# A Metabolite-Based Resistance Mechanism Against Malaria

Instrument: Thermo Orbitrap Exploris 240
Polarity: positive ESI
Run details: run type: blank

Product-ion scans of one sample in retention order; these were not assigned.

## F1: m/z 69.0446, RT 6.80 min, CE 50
m/z	интенсивность
53.5874	0.10
53.5907	0.10
69.0446	1.00

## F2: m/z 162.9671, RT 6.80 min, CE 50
m/z	интенсивность
40.5452	0.76
42.7495	0.84
49.3812	0.77
108.4804	1.00
108.6480	0.95
121.0658	0.99
126.9895	0.83

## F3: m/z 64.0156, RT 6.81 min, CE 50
m/z	интенсивность
49.2449	0.93
61.2873	1.00

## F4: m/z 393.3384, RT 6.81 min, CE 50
m/z	интенсивность
53.0854	0.14
85.8580	0.15
108.1555	0.14
169.4367	0.12
304.6837	0.14
322.2522	1.00

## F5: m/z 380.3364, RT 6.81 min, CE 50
m/z	интенсивность
67.3814	0.86
72.6883	0.99
116.2071	0.92
241.1442	1.00

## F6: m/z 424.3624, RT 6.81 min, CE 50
m/z	интенсивность
55.4780	0.67
88.2014	0.58
89.0597	1.00
103.5514	0.59
104.5359	0.60
183.4137	0.68
196.9085	0.75
261.6711	0.67
294.4209	0.71
338.2659	0.63

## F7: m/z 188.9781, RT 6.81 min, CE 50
m/z	интенсивность
47.8607	0.83
61.0358	0.78
92.3901	0.90
121.1222	1.00
140.6501	0.89

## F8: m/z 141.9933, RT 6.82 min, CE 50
m/z	интенсивность
97.0762	0.89
118.9671	1.00

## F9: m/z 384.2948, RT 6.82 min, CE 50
m/z	интенсивность
74.0918	1.00
78.5307	0.96
95.9439	0.94
228.4279	1.00

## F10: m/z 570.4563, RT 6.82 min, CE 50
m/z	интенсивность
99.3103	0.92
122.6765	0.93
217.8015	1.00
331.5355	0.88

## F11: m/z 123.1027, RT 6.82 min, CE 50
m/z	интенсивность
59.0675	0.14
76.0941	1.00
123.1030	0.04

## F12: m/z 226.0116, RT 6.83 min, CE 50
m/z	интенсивность
106.2343	1.00
182.1680	0.93

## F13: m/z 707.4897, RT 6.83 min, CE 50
m/z	интенсивность
109.7150	1.00
177.1853	0.83
286.7355	0.77
451.0487	0.87

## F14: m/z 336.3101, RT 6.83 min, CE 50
m/z	интенсивность
57.6861	1.00
126.8216	0.99
152.9288	1.00

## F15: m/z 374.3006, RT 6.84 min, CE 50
m/z	интенсивность
62.1613	0.93
73.5633	0.84
126.9081	1.00
246.7415	0.78

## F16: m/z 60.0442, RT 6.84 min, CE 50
m/z	интенсивность
42.0338	0.02
43.0178	0.35
60.0443	1.00

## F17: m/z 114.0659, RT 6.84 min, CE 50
m/z	интенсивность
40.9652	0.14
44.0494	1.00
72.0808	0.31
114.0661	0.92

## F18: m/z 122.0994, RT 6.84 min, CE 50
m/z	интенсивность
66.9815	0.14
75.0908	1.00
76.0945	0.23
122.0966	0.48

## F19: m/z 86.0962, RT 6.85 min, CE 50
m/z	интенсивность
86.0599	0.35
86.0965	1.00

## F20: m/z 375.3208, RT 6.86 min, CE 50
m/z	интенсивность
73.4883	0.78
139.2691	0.86
200.1655	0.91
250.5817	1.00
275.6362	0.74

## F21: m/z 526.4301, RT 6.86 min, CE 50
m/z	интенсивность
83.8790	0.71
89.0594	1.00
94.4939	0.76
123.9351	0.76
125.5104	0.87
156.7590	0.81

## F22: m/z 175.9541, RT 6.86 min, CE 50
m/z	интенсивность
45.8793	0.87
52.6934	0.77
64.3709	1.00
67.0590	0.86
89.6692	0.70
92.8272	0.71
93.3290	0.87
93.9017	0.99

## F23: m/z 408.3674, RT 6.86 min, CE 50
m/z	интенсивность
60.2980	0.89
62.3402	1.00
64.7141	0.89
90.3355	0.86
95.0431	0.85

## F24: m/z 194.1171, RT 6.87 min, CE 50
m/z	интенсивность
58.0651	0.32
107.0492	0.28
135.0436	1.00
176.0694	0.06
194.1169	0.61

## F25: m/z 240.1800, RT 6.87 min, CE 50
m/z	интенсивность
77.7861	0.88
78.8217	0.96
100.4207	0.99
105.8045	0.97
107.6949	1.00
107.7569	0.91
129.8633	0.95
146.1270	0.97

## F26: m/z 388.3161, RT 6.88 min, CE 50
m/z	интенсивность
61.0712	0.81
67.8857	0.84
249.0995	1.00
311.1017	0.80

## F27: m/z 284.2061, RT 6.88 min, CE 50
m/z	интенсивность
63.7650	1.00
98.7691	0.93
116.4179	0.98
128.4417	0.99
129.7370	0.87
174.6474	0.92
192.5101	0.95

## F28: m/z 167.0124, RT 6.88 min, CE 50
m/z	интенсивность
51.3328	0.65
84.9597	1.00
102.5444	0.67
105.8465	0.63

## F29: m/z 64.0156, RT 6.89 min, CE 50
m/z	интенсивность
44.9587	0.80
45.2519	1.00

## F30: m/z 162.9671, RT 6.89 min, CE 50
m/z	интенсивность
62.4578	0.99
78.3385	1.00
103.2523	0.99
